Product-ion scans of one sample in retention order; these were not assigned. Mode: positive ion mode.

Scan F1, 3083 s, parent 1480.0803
732.5202 47
733.5479 4
746.6014 10
747.5551 13
748.5629 100
749.3251 5
762.5449 8
856.5496 4
857.7336 4
915.6387 4
931.5354 7
1421.0844 11

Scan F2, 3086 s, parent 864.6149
98.9837 4
101.8594 3
105.0687 3
150.0267 3
184.0720 100
255.2691 3
325.0417 4
333.9656 3
341.3036 14
490.9498 3
495.1371 3
522.5258 8
649.5986 6
660.0389 3
679.5609 28
793.9277 5

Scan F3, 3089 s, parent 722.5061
183.9852 5
238.1943 4
336.1733 100
387.2422 60
581.4615 5
663.4449 5
704.4844 18

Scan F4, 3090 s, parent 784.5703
184.0421 100
185.0230 23
186.0128 8
643.6478 7
766.5214 6

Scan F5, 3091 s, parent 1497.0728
732.5503 57
733.6429 35
734.6486 16
746.7270 12
747.5457 5
748.6565 4
764.5661 20
765.6188 36
766.6006 100
779.7055 5
780.6954 13
806.6405 3
915.6483 7
949.7402 3
1439.1385 9

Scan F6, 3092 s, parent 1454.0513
492.6736 8
520.5161 6
539.6155 4
663.6069 5
690.3705 11
706.5790 39
720.8370 19
721.6409 39
722.2855 6
732.6595 15
733.7539 33
734.5494 4
735.7292 3
747.6063 23
748.6249 100
757.7037 6
762.4719 16
763.5437 5
806.6593 7
891.6685 4
904.8831 6
916.8633 11
931.5183 12
1000.9949 7
1271.0229 4
1393.9259 3

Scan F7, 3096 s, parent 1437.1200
704.6461 6
705.5523 86
719.6480 5
732.5149 99
733.5087 9
734.3844 5
746.6191 9
888.5422 3
915.5795 100
916.6903 6
917.5908 6

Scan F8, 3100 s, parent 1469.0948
732.6704 19
733.6019 44
734.5577 100
735.5671 87
736.5450 59
737.5146 23
746.5762 4
747.6340 8
748.6268 9
749.7091 10
750.6663 9
764.6404 5
819.8350 3
917.6777 5
918.6615 5
919.6866 3
1410.1198 14

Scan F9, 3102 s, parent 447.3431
85.0862 19
99.0789 15
141.0586 69
149.0074 6
289.0280 100
307.0960 31
431.1217 7

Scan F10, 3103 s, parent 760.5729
184.0403 100
185.0232 13
186.0528 6
388.3368 6
742.4794 5

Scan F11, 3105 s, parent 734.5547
184.0092 100
184.9866 30
185.9806 11

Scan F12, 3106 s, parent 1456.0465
610.6089 16
690.2853 27
706.5530 38
707.6600 27
708.6819 31
721.5674 21
722.6489 9
723.6289 15
732.7567 13
733.7714 17
734.6486 18
735.6946 35
736.6440 12
748.6860 20
749.6755 100
750.4767 69
763.8967 9
806.7347 13
832.5946 9
906.2942 16
932.4054 32
933.6545 18
934.8018 15
962.5571 21
1090.8859 12
1103.4385 9
1273.0250 9
1397.0637 37

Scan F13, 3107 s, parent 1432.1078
669.6121 3
702.5195 6
705.5566 75
711.4954 6
716.6866 4
718.7823 4
720.5031 11
728.6084 8
729.6824 100
732.5229 10
746.6271 10
799.6438 6
888.6165 29
912.5361 35

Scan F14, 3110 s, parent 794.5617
184.0479 100
624.6284 4
625.5397 19
653.5752 33
734.5404 7
735.5057 14
758.5947 4
762.6532 4
776.5186 53
777.4933 3

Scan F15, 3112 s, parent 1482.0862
731.9305 6
732.5940 38
733.5740 51
734.6431 31
747.6532 10
748.5800 74
749.5595 100
750.5730 78
762.8331 5
763.6467 11
764.6618 5
916.7200 3
932.5444 5
1423.0850 26

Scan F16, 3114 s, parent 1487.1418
705.6158 53
719.6630 3
754.5471 6
755.5291 5
782.5747 100
796.6012 6
965.5765 86

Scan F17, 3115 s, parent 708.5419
184.0722 100
185.0757 28
186.0764 16

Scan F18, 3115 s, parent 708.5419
184.0266 100
185.0075 34
186.0374 18

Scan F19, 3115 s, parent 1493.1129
708.6421 4
732.5814 46
733.5629 95
734.5696 93
735.6127 36
746.7471 7
747.6477 16
748.6611 12
758.5755 41
759.6099 100
760.5955 99
761.5842 43
772.7842 7
773.6929 12
774.6199 16
775.5529 9
784.6078 4
916.7953 4
917.7402 5
943.6624 8
944.6489 3
1434.0657 19

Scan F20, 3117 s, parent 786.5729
124.9990 3
184.0722 100
185.0757 36
186.0764 38
187.0800 8

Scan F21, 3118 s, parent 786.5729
184.0353 100
184.9946 51
186.0276 47
186.9976 11
188.0592 4

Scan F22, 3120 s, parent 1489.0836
705.6141 10
706.5880 65
707.5473 59
720.6145 7
721.5893 6
782.5623 77
783.5688 100
784.5718 17
796.6293 12
797.6669 11
890.5958 4
965.6324 11
966.6550 24
967.6259 19
1430.1121 5

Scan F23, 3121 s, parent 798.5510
184.0016 98
184.9046 5
478.3216 4
496.3587 5
614.8561 5
615.6749 7
738.4735 22
739.5106 37
780.5426 100

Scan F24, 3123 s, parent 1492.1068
707.6600 7
708.6654 5
709.7341 3
732.5903 60
733.5576 96
734.5627 54
746.5764 9
747.5997 15
748.6196 11
758.5983 64
759.5516 100
760.5458 64
772.5892 7
773.6720 18
774.6974 9
783.7202 8
784.6851 5
785.6288 8
786.5756 5
844.8132 4
916.5690 4
917.7643 5
942.7415 11
1433.0973 16

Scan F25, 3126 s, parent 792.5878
184.0152 100
605.6381 4
606.6681 10
607.5715 35
623.5489 39
651.5100 11

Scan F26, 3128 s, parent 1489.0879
706.5555 6
707.5572 10
708.6384 8
709.6708 5
732.5595 100
733.5638 92
746.6331 15
747.6185 14
758.5802 100
759.5704 93
772.6123 11
773.5947 15
782.5342 5
783.6011 14
784.6122 10
785.6233 5
844.7391 3
915.5790 6
916.7412 6
941.5842 5
942.6770 7
1432.0540 13

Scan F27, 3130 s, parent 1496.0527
497.3859 10
714.4731 100
732.5117 20
734.6083 5
735.7924 32
736.7191 22
737.5311 23
758.6212 19
759.7571 7
760.8712 44
761.6899 5
762.6942 33
763.8990 19
764.5874 47
778.7094 14
782.6162 61
783.7330 12
796.7064 11
799.6974 15
806.6954 6
846.6917 14
878.4580 22
897.7540 15
1104.2654 11
1295.9253 13
1436.1906 10
1437.1138 71
1477.9449 13

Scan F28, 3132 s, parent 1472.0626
496.3427 7
614.6591 4
623.5310 11
646.5389 17
690.5036 100
704.3223 7
705.6979 13
708.8287 8
714.5504 25
733.7064 4
758.6364 4
766.6177 54
767.6611 11
772.6881 13
780.8035 17
782.5656 88
784.5155 8
796.8375 31
965.5702 11
1413.1030 13
1429.1025 7
1454.1603 16

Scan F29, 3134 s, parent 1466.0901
706.5353 37
707.5826 56
708.6495 35
720.7678 3
721.6556 5
732.5393 61
733.5438 100
734.5815 69
746.5233 7
747.7083 15
748.6581 11
758.5926 42
759.5679 59
760.5636 46
773.6538 10
774.6345 8
916.6616 6
917.6780 5
942.7069 4
943.5968 6
1407.1277 16

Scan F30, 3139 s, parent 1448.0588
666.4106 7
690.5273 100
704.4922 35
727.3665 4
732.5724 11
742.3921 11
758.6771 51
759.7783 5
772.7508 5
775.7432 4
782.5751 32
829.8939 4
873.0709 3
1273.8893 9
1390.0824 9

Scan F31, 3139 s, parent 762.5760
124.9989 4
184.0721 100
185.0756 35
186.0763 38
187.0798 9

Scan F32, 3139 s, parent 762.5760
184.0272 100
185.0285 49
185.9896 53
187.0808 10
188.1504 4

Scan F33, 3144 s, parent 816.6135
183.9636 6
631.5608 35
675.5415 100
758.5715 18
798.4963 4

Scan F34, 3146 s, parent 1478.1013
720.5535 93
734.6112 13
758.5621 100
759.3607 5
772.5792 17
903.6831 5
941.7040 7
1419.0626 5

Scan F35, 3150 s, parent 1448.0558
584.6685 8
690.5291 44
691.5598 80
692.5355 78
704.5814 12
705.7117 30
706.3687 14
717.7441 19
718.5966 10
732.5964 16
733.5894 19
746.7642 14
758.6849 100
759.6049 54
760.5175 34
772.6301 37
773.6276 15
774.5593 11
784.7708 8
788.7692 21
915.5836 16
916.6642 32
941.7599 10
942.7067 9
954.7645 9
1310.3171 8
1391.0042 39
1431.9067 21

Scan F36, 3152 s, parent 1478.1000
720.5490 44
721.5423 79
722.5504 47
734.5779 8
735.6210 11
736.6016 5
758.5507 50
759.5668 100
760.5518 53
772.6401 7
773.6188 15
774.6044 9
904.6227 6
905.6930 4
942.6909 4
1421.1885 9

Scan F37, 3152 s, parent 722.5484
184.0720 100
185.0756 24
186.0765 10
359.2551 6

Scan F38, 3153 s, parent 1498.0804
689.5022 5
690.5372 57
704.6754 14
706.6743 4
720.6686 5
732.9131 12
740.6295 80
742.0961 6
746.7646 9
758.5890 100
759.7481 4
764.7791 3
766.7936 5
772.5455 4
778.5015 4
780.5792 4
800.6002 4
808.6587 80
809.8793 7
822.6991 12
832.4980 5
923.7678 5
941.4784 5
991.8156 10
1086.0955 4
1095.7107 9
1374.1892 4
1438.9436 15

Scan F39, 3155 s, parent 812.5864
124.9994 4
184.0720 100
185.0755 37
186.0763 37
187.0795 7
207.9968 9

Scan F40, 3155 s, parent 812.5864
184.0165 29
185.0385 7
186.0161 11
207.9621 4
605.5784 5
627.5724 100
671.6461 3

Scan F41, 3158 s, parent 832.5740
183.9939 100
648.6544 5
649.5121 13
772.5087 20
773.5184 88
814.5510 3

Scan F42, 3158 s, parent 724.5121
184.0512 10
185.0204 4
186.0702 5
359.2271 18
360.2169 31
361.2302 26
364.2363 73
365.2413 100
366.2188 52
583.5935 20
706.5087 44

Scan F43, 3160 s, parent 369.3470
96.0847 21
109.1406 14
135.1172 89
149.1093 36
159.0757 14
161.0833 42
165.1664 42
175.0692 22
189.2044 87
201.2491 23
203.1472 70
215.1142 13
219.2736 33
233.2770 65
240.9753 29
243.2360 100
245.1759 30
247.2513 50
257.3003 25
259.2243 26
273.2833 56
285.2567 35
312.2106 22
313.3230 39
327.1473 83
351.2613 79
351.8950 23
359.7998 22

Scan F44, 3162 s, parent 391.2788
113.0637 26
148.9291 100
166.9887 20
261.0968 19
279.0713 95
373.4056 7

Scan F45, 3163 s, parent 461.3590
99.1142 34
113.1468 5
141.1505 80
149.0564 14
155.1927 57
287.7561 3
289.1269 100
301.2976 4
303.1527 100
307.2427 38
321.1656 49
387.7674 5
443.4088 23
444.3435 20
452.9871 4

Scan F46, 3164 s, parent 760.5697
184.0498 100
185.0356 28
186.0594 11

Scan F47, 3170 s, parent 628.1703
237.0777 100
238.0785 27
239.0743 41
311.0968 3
357.0655 3

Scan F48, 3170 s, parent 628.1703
237.0348 100
238.0097 36
239.0262 51
311.0555 13
312.0222 6
313.0934 13
341.3885 8
579.1423 4
610.9698 13

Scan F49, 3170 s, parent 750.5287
183.9776 5
361.2328 11
362.2443 21
363.2543 15
388.2215 64
389.2387 100
390.2219 56
609.5172 13
732.5188 33

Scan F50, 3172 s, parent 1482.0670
96.0949 3
184.0722 100
185.0760 19
186.0762 10
206.1649 3
220.1138 4
269.0477 3
270.8030 3
283.3107 3
308.8474 4
317.7108 4
335.3217 4
437.7003 4
558.2051 4
609.5870 4
650.5129 5
664.9347 3
747.6851 4
769.0328 4
789.1714 4
837.5514 4
869.2627 3
1233.3400 9
1338.0980 4
1352.1687 3
1387.0237 4
1403.2472 5
1434.0280 4

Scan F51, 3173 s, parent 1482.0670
578.6693 8
625.7178 9
720.5849 17
721.4834 42
722.6486 91
723.6735 82
724.6164 22
735.1335 6
735.9275 13
736.6083 15
737.6326 7
738.4305 6
748.7413 11
758.6398 40
759.6830 90
760.6433 83
761.5529 100
762.5729 52
774.7678 12
775.7626 33
776.5484 6
845.5524 6
856.5031 6
906.5525 14
1225.9659 9
1359.3333 7
1370.5092 7
1423.1121 9

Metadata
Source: Mus musculus
Material: lung
Method: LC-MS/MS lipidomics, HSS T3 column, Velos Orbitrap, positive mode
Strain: C57BL/6J
Data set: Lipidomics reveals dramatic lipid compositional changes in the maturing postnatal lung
